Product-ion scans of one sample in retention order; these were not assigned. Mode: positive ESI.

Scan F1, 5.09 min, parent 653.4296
247.1342   7%
265.1454   21%
267.1655   5%
283.1564   33%
284.1618   9%
305.1770   7%
323.1909   18%
341.2025   16%
342.2132   5%
369.1479   8%
369.1946   100%
370.1961   31%
371.2006   9%
372.2101   4%
387.2109   4%
653.4291   15%

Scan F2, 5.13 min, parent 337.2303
86.0998   38%
96.9966   39%
99.0689   46%
112.0541   41%
121.0990   31%
127.1098   43%
145.0896   36%
151.0677   38%
152.0793   36%
153.1000   57%
158.1071   41%
179.0253   61%
181.0997   36%
195.0976   38%
236.9539   39%
238.0749   33%
263.0055   62%
269.9722   33%
275.1877   54%
275.9153   34%
278.2534   39%
281.1792   30%
301.2138   39%
319.1903   46%
319.2214   43%
327.0718   56%
335.2149   100%
337.2286   82%

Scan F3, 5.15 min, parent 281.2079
81.0716   14%
82.0667   5%
97.1035   7%
111.9645   6%
119.0873   8%
130.9973   7%
135.1188   8%
136.0614   7%
136.9316   5%
167.0179   5%
170.0904   12%
177.0370   5%
205.0477   5%
216.9867   5%
219.8801   5%
227.1792   6%
228.1760   5%
236.1308   12%
245.1898   17%
245.2206   7%
246.9374   7%
250.2515   10%
253.0030   5%
258.1133   6%
259.9193   6%
260.1224   7%
263.2133   5%
281.2098   100%

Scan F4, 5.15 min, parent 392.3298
95.0611   29%
112.0869   39%
118.0538   5%
123.0507   6%
129.0402   9%
134.9342   5%
156.1687   8%
159.0415   5%
160.1252   6%
173.0621   9%
183.9571   7%
239.2325   8%
244.8686   6%
246.0475   6%
259.1461   5%
271.1339   6%
298.2647   5%
304.0971   6%
308.1520   7%
317.0280   6%
345.2308   6%
347.9988   7%
371.7712   7%
374.3131   10%
376.3253   24%
390.1808   7%
390.2553   8%
392.3277   100%

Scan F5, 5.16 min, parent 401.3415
95.0851   20%
119.0836   10%
123.1185   19%
131.0895   9%
157.1073   10%
161.1336   16%
187.1425   20%
189.1640   14%
199.1313   12%
201.1627   11%
229.2022   23%
255.2161   22%
283.2449   30%
285.2575   10%
319.0988   11%
327.6531   10%
339.2237   11%
357.2311   10%
363.0704   10%
380.8006   11%
383.3338   90%
384.3388   17%
385.3314   12%
398.1682   13%
399.2236   16%
399.2984   11%
399.3184   14%
401.3455   100%

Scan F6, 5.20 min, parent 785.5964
102.0517   5%
149.1312   7%
184.0765   11%
185.0770   8%
203.1823   5%
236.0964   5%
251.0930   5%
262.1906   5%
263.1349   7%
273.1371   5%
275.2018   5%
307.9723   6%
357.2011   4%
357.2771   100%
358.2816   15%
375.2883   14%
393.2851   5%
499.3934   4%
501.0198   5%
502.0660   4%
505.2337   5%
539.7523   5%
603.8474   4%
645.7641   5%
690.4493   5%
732.4221   6%
774.3497   5%
783.2472   4%

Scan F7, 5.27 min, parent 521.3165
150.0506   10%
176.9947   11%
234.2009   11%
244.1350   11%
257.9731   10%
267.1723   10%
324.7412   11%
339.9611   10%
407.0839   13%
434.6696   12%
457.2939   15%
458.3526   11%
459.3412   10%
460.3394   20%
467.2285   11%
475.3062   69%
477.2424   10%
485.3251   11%
496.0624   10%
496.8095   10%
502.3525   14%
503.3102   14%
506.6857   12%
518.3494   16%
518.3948   15%
519.3444   16%
519.4096   12%
521.3165   100%

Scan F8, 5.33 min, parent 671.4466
95.0915   10%
99.0780   11%
239.1108   7%
276.1336   9%
282.0809   8%
308.9785   7%
323.9412   8%
344.2701   17%
347.2197   100%
357.1545   7%
361.0860   9%
397.2972   14%
444.4057   7%
464.3219   8%
485.7498   8%
497.3180   9%
505.1978   9%
518.5893   8%
553.0526   8%
559.6773   9%
576.3093   8%
585.4130   8%
598.7604   15%
610.0891   10%
618.0981   8%
634.4270   9%
637.1550   8%
669.3110   8%

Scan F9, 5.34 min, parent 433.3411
112.9880   5%
126.0370   6%
133.0696   9%
138.0688   6%
192.8901   6%
198.9556   7%
205.1375   8%
209.1279   6%
213.1515   8%
221.9749   7%
226.0467   5%
227.0489   6%
251.2050   6%
253.0038   6%
268.0682   6%
278.0104   7%
284.9148   6%
293.9802   6%
340.9389   6%
347.9752   6%
372.6849   9%
377.8454   6%
384.2336   5%
397.3132   22%
400.9825   6%
414.1467   7%
416.3302   6%
433.3384   100%

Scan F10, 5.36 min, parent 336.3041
86.0966   12%
95.0593   32%
112.0888   22%
114.0934   7%
123.1190   8%
149.0091   7%
151.0760   18%
193.0306   9%
195.0533   7%
199.9897   9%
205.1304   8%
206.0386   10%
209.1285   7%
222.1453   11%
241.8657   7%
243.0188   7%
275.0779   7%
276.8775   7%
284.2774   8%
288.1307   8%
294.9231   8%
301.7871   7%
306.1770   9%
318.7076   8%
322.3164   9%
331.1780   9%
331.2346   9%
336.3032   100%

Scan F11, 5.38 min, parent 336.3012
91.0526   16%
95.0598   60%
112.0860   48%
127.0083   13%
155.0467   20%
158.9822   15%
247.1225   11%
249.1508   15%
250.9840   14%
257.1063   11%
257.1525   32%
258.9602   13%
272.2185   13%
272.9579   15%
275.1251   11%
282.1851   18%
283.1351   11%
285.1040   31%
289.2105   18%
296.1848   17%
310.1771   20%
313.9173   11%
318.1946   18%
319.2855   14%
321.0780   11%
322.3122   29%
324.7605   17%
336.3032   100%

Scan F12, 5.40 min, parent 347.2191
83.0110   1%
95.0611   6%
112.0873   3%
121.0993   1%
177.0033   1%
195.0114   1%
204.0793   1%
237.0934   1%
239.2867   1%
240.1309   1%
242.1480   1%
248.0122   1%
259.1652   1%
287.1096   1%
287.1920   2%
288.0756   1%
299.1878   1%
304.2323   1%
330.1962   1%
330.2837   1%
331.2660   1%
335.6972   1%
344.9250   1%
345.1964   1%
345.2970   1%
347.2192   100%

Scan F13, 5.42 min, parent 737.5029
179.0757   4%
184.0727   11%
234.0773   3%
246.9562   3%
256.0267   3%
284.2072   4%
305.2014   3%
313.0726   3%
325.7859   2%
328.0434   2%
334.1863   3%
348.1426   2%
393.1580   3%
415.3102   4%
421.1509   3%
435.8231   3%
454.4324   3%
466.3235   3%
511.6030   4%
649.3654   3%
650.1237   3%
657.2725   3%
670.3002   3%
689.7150   3%
712.0225   3%
728.3116   4%
735.1438   4%
737.4991   100%

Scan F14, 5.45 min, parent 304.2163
83.0862   4%
90.0144   3%
95.0855   5%
98.0131   3%
98.9754   11%
99.0215   5%
111.0199   12%
116.9873   2%
120.0242   6%
124.0293   16%
133.0315   3%
143.0018   5%
161.0149   4%
162.0986   6%
171.1034   19%
180.1088   16%
181.1150   2%
192.1102   6%
205.1178   3%
214.1222   48%
215.1255   3%
223.1255   2%
265.1463   8%
295.2077   5%
304.2162   100%

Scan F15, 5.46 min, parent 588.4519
171.1037   5%
214.1227   12%
304.2163   26%
304.7178   11%
307.2241   100%
308.2270   11%
446.3343   39%
446.8358   22%
447.3369   7%

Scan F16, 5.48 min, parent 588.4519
171.1041   6%
214.1221   13%
304.2158   27%
304.7178   11%
307.2240   100%
308.2276   9%
446.3340   38%
446.8355   23%
447.3378   6%

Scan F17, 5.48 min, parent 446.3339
111.0201   5%
124.0282   10%
171.1044   13%
180.1085   8%
214.1223   15%
304.2160   100%
304.7173   34%
305.2178   9%
324.7288   4%
446.3347   23%

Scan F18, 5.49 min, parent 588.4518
171.1040   5%
214.1216   9%
304.2162   22%
304.7182   9%
307.2243   100%
308.2276   9%
446.3347   31%
446.8357   18%
447.3379   6%

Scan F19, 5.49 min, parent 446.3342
124.0283   8%
162.0982   5%
171.1030   14%
180.1094   10%
214.1218   13%
265.1477   4%
304.2160   100%
304.7177   46%
305.2199   7%
324.7287   4%
446.3347   26%

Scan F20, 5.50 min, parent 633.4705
307.2234   95%
308.2261   22%
325.2220   8%
349.2351   100%
350.2405   27%

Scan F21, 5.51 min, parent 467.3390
95.0843   10%
116.9873   15%
124.0254   11%
150.0845   11%
171.1059   23%
192.1110   9%
196.1052   11%
214.1284   15%
247.1413   13%
255.0947   12%
265.1501   16%
295.2185   23%
299.1168   9%
304.2096   23%
304.7148   31%
323.1586   17%
324.7322   9%
325.1786   10%
325.2226   100%
325.7204   59%
326.2258   13%
341.2074   9%
345.1994   10%
355.2145   9%
383.2068   29%
384.2112   9%
412.7474   10%
453.3504   10%

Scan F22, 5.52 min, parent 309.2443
79.0560   7%
81.0708   14%
95.0856   13%
107.0845   4%
109.0998   5%
135.1177   6%
149.1327   5%
189.1630   4%
307.2231   100%

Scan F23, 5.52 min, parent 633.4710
235.2298   4%
307.2238   100%
308.2260   13%
309.2264   4%
347.2191   5%
349.1895   6%
349.2354   80%
349.2724   11%
350.2396   9%
393.1210   4%
622.0300   4%

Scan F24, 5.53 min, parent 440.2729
85.1040   5%
99.9874   6%
136.0745   7%
159.1030   5%
160.0936   6%
164.0239   6%
218.0671   9%
219.0186   5%
252.1113   6%
268.2648   20%
273.0016   6%
295.1627   5%
298.2257   6%
299.2581   100%
300.2606   11%
312.9532   7%
340.1695   6%
344.0309   7%
355.1483   5%
371.0122   6%
379.2221   18%
387.2711   6%
390.7426   6%
403.2706   6%
422.2671   20%
424.2610   5%
438.3463   7%
440.2715   39%

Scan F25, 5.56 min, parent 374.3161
85.0280   24%
86.0315   5%
95.0622   38%
102.9706   7%
112.0859   25%
129.0798   5%
129.1199   7%
144.0923   7%
159.0839   6%
182.9332   8%
193.1595   5%
237.1012   7%
242.9520   6%
245.9434   6%
255.2380   8%
259.0992   10%
259.1713   6%
272.2334   9%
291.9390   7%
293.1495   6%
306.0238   5%
320.0164   6%
321.1584   5%
329.2565   5%
339.1479   7%
372.2223   5%
372.3101   78%
374.3175   100%

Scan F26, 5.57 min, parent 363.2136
86.0890   7%
86.1031   9%
99.9712   6%
111.1219   6%
138.0994   4%
166.0696   4%
173.1304   5%
177.0195   12%
205.0338   9%
212.1217   3%
221.9551   9%
242.8455   3%
242.9081   4%
263.2515   8%
264.9703   5%
281.0436   6%
307.2282   4%
308.1014   3%
319.1213   5%
322.0686   3%
323.1148   5%
341.1385   3%
349.8801   6%
357.8356   6%
358.2698   4%
363.2132   100%

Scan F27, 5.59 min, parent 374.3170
85.0302   25%
87.0321   7%
95.0589   16%
96.0645   8%
97.1031   8%
112.0867   20%
113.0856   7%
171.1074   6%
185.1524   8%
187.9694   8%
188.9188   8%
200.0821   7%
211.2105   7%
227.0080   6%
243.9338   6%
246.9853   7%
269.1325   7%
289.8410   7%
290.9804   7%
294.8966   6%
332.1809   6%
340.9949   7%
343.7272   14%
350.8832   7%
354.3051   6%
358.3122   7%
372.3105   73%
374.3164   100%

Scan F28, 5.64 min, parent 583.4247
293.1761   15%
295.2240   5%
309.2377   11%
311.1885   78%
312.1933   17%
329.2000   94%
330.2044   22%
347.1702   4%
347.2107   57%
348.2138   10%
583.4244   100%

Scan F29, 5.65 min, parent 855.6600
293.1780   7%
311.1890   31%
312.1918   5%
329.2001   42%
330.2032   5%
347.2109   26%
348.2126   4%
583.4256   100%
584.4277   33%
585.4313   5%

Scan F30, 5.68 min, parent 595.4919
306.2318   18%
306.7339   7%
309.2397   100%
310.2429   18%
449.3582   16%
449.8597   9%

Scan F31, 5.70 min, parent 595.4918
306.2317   17%
306.7338   7%
309.2400   100%
310.2430   18%
449.3576   16%
449.8599   11%
450.3610   5%

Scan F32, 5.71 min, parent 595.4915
306.2323   15%
306.7323   6%
309.2400   100%
310.2440   18%
449.3579   17%
449.8586   9%
450.3621   4%

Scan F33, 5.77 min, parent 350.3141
83.0903   5%
95.0595   44%
112.0880   41%
113.0842   10%
154.9390   4%
179.0127   4%
182.1905   4%
194.1192   4%
194.9542   5%
205.0633   6%
216.0638   3%
222.1959   4%
231.0957   6%
233.1433   6%
250.9385   4%
261.9638   5%
270.2664   4%
280.9933   6%
296.9507   4%
327.1436   4%
331.2404   4%
335.1990   4%
336.2974   4%
339.0033   6%
350.3168   100%

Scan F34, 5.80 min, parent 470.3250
79.0581   7%
85.0311   13%
109.0999   8%
144.1022   7%
155.0074   13%
156.0747   13%
176.9414   9%
224.9418   7%
286.7163   9%
342.1279   7%
345.3662   7%
345.6588   8%
369.4014   7%
383.2152   8%
393.0211   7%
396.7307   7%
408.3051   15%
412.0806   8%
412.2551   9%
425.1273   7%
426.2640   12%
430.9923   7%
447.8131   11%
454.0850   7%
467.3440   12%
468.1334   8%
468.3040   13%
470.3310   100%

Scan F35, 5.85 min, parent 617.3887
204.9702   23%
206.9732   30%
208.9739   23%
210.9185   21%
243.9404   32%
245.9372   45%
246.9198   29%
247.9321   52%
269.9320   25%
274.9284   21%
285.9488   22%
287.9464   71%
309.9568   24%
329.9640   21%
331.9527   44%
333.9410   20%
353.9602   21%
393.9691   42%
411.9817   27%
415.9812   23%
416.9558   23%
455.9809   34%
475.9933   46%
477.9916   52%
540.0007   100%
558.0132   61%
581.4417   22%
617.3860   98%

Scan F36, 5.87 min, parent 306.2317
81.0680   5%
93.0714   4%
98.0121   6%
98.9760   12%
99.0196   24%
111.0211   15%
120.0257   9%
124.0273   16%
135.1185   6%
143.0011   4%
163.1066   14%
169.1064   7%
172.1112   6%
181.1160   15%
190.1206   7%
193.1163   8%
202.1218   19%
206.1200   5%
215.1076   9%
215.1313   55%
216.1327   9%
217.1286   5%
224.1377   7%
265.1462   4%
267.1655   7%
297.2258   5%
297.7234   5%
306.2319   100%

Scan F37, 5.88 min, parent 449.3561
120.0257   10%
124.0286   8%
172.1124   5%
215.1299   17%
306.2311   100%
306.7351   41%
326.7423   4%
449.3576   27%

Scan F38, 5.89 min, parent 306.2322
98.0048   7%
98.9785   9%
112.0448   8%
112.0641   8%
120.0268   20%
124.0249   23%
124.9934   9%
133.0359   17%
146.0614   8%
148.0622   11%
150.1011   11%
163.1096   13%
193.1160   8%
202.1242   17%
212.1375   8%
215.0906   7%
215.1279   31%
216.1359   9%
225.1149   8%
231.0811   8%
231.2197   9%
255.1365   12%
267.1621   15%
276.7077   12%
279.0840   8%
297.2353   8%
304.3047   21%
306.2308   100%

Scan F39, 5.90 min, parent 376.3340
86.0957   2%
95.0603   20%
96.0649   4%
111.9455   2%
112.0873   46%
113.0907   4%
114.1083   3%
122.0241   2%
124.0584   2%
194.1572   2%
218.1016   2%
219.0160   2%
230.9317   2%
256.2316   2%
273.0780   2%
280.1210   2%
287.0533   2%
299.0915   3%
316.0709   2%
324.0433   2%
337.2025   5%
341.0588   2%
355.2257   2%
358.3258   5%
374.1153   3%
374.2279   2%
374.2994   2%
376.3325   100%

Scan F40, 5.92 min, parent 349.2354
95.0616   10%
102.0171   3%
112.0861   13%
113.0907   2%
122.0284   3%
142.9934   3%
160.9047   2%
171.0210   2%
171.0766   3%
171.1178   3%
183.0992   3%
189.0432   3%
213.2500   2%
214.8953   3%
220.0578   3%
245.1129   2%
246.1599   3%
253.7469   2%
257.1333   3%
278.9687   3%
302.2858   3%
303.1903   3%
305.0879   3%
309.2383   2%
321.0466   2%
337.1698   2%
346.1841   2%
349.2333   100%

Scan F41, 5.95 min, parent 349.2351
95.0617   3%
96.0628   1%
107.0882   1%
112.0874   4%
115.0518   1%
130.9952   1%
133.1005   2%
134.1054   1%
139.0080   2%
169.0494   1%
190.9899   2%
228.9779   1%
247.0751   1%
250.1925   1%
267.1480   1%
283.2998   1%
283.8633   1%
299.1292   1%
307.1611   1%
307.3516   1%
312.3247   1%
323.1913   1%
331.3162   1%
332.3080   1%
333.1801   1%
347.0748   1%
347.2972   1%
349.2351   100%

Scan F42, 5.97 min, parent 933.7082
243.0900   5%
261.1016   6%
319.1936   9%
337.2053   50%
338.2064   7%
343.2198   5%
355.2161   100%
356.2195   21%
373.2258   9%
635.4562   97%
636.4599   35%
637.4621   11%

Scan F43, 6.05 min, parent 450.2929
82.0631   5%
119.0267   9%
133.1016   6%
149.0133   5%
155.0126   6%
155.1005   7%
173.0203   7%
278.2868   21%
296.2469   6%
296.2935   13%
309.0159   6%
313.2056   6%
313.2690   15%
328.1254   6%
331.0886   6%
337.1908   6%
376.2631   8%
401.0856   9%
402.2115   7%
407.0218   6%
432.2909   19%
440.9986   6%
442.0700   7%
442.7050   6%
445.2348   7%
448.2470   10%
448.3485   10%
450.2967   100%

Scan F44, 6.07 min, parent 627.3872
201.1185   5%
214.1247   6%
283.1265   7%
289.7527   5%
297.1146   7%
301.1390   100%
302.0196   6%
302.1402   28%
307.1550   5%
311.1830   5%
312.2317   6%
315.2809   5%
319.2051   5%
323.6714   6%
349.2338   100%
350.2375   33%
373.1964   7%
398.1037   8%
405.3384   5%
414.3136   13%
427.3004   7%
428.2188   5%
443.7394   7%
497.6843   5%
542.0137   7%
565.3871   7%
624.0372   23%
625.0451   7%

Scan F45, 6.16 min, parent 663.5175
335.2554   100%
336.2607   25%
351.2505   29%
352.2565   5%

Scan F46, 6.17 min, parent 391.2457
82.0722   2%
91.0561   1%
107.0901   2%
141.0313   1%
154.9401   1%
182.0835   1%
191.0513   1%
191.1789   1%
208.9521   1%
235.0986   2%
245.0923   4%
276.1897   1%
276.8932   2%
289.7080   2%
293.1757   3%
312.6672   1%
319.0788   1%
326.2394   2%
331.2275   4%
335.2593   2%
339.2285   2%
340.7450   1%
371.2722   1%
379.6515   1%
389.0078   1%
389.1985   2%
389.3151   19%
391.2448   100%

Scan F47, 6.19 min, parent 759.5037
184.0725   16%
391.2465   100%
392.2498   33%

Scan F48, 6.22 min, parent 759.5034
184.0731   15%
353.1901   4%
389.3059   5%
391.2440   100%
392.2073   5%
392.2502   31%
519.0745   4%

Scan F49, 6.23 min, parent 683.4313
139.0537   2%
170.0937   2%
194.9881   2%
243.1286   3%
244.1210   2%
342.2099   2%
357.2420   2%
366.1526   2%
377.8730   2%
391.2505   4%
419.2231   3%
446.1281   2%
475.4822   2%
481.9453   2%
539.4854   2%
558.3421   2%
592.8514   2%
597.3298   5%
610.9206   2%
612.3610   2%
631.3036   2%
631.5772   2%
639.1747   2%
654.7734   2%
667.6207   2%
680.1930   3%
680.3989   2%
683.4321   100%

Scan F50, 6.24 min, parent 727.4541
158.9927   2%
186.0795   2%
210.8914   3%
214.1194   2%
244.1299   3%
259.1176   2%
270.0226   3%
270.9097   4%
283.2443   3%
303.0493   4%
337.1159   3%
340.8003   3%
356.0117   3%
362.1536   3%
380.2915   4%
391.2539   3%
417.2278   4%
421.2338   5%
453.0549   3%
561.9157   3%
622.0683   2%
625.6508   3%
641.1174   3%
641.3647   5%
653.0861   4%
684.9656   3%
686.0345   3%
727.4622   100%

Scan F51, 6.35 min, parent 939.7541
321.2103   7%
339.2210   29%
340.2246   6%
345.2375   7%
357.2312   30%
358.2345   6%
375.2408   14%
639.4878   100%
640.4905   36%
641.4926   9%

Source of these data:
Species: Homo sapiens
Acquired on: impact
Sample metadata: clinical group: healthy; material: feces; time: day 0; extract: ethanol-water (9:1); method: C18 reverse phase, ESI positive, Maxis Impact HD
Title: Malawi Legume Study
Repository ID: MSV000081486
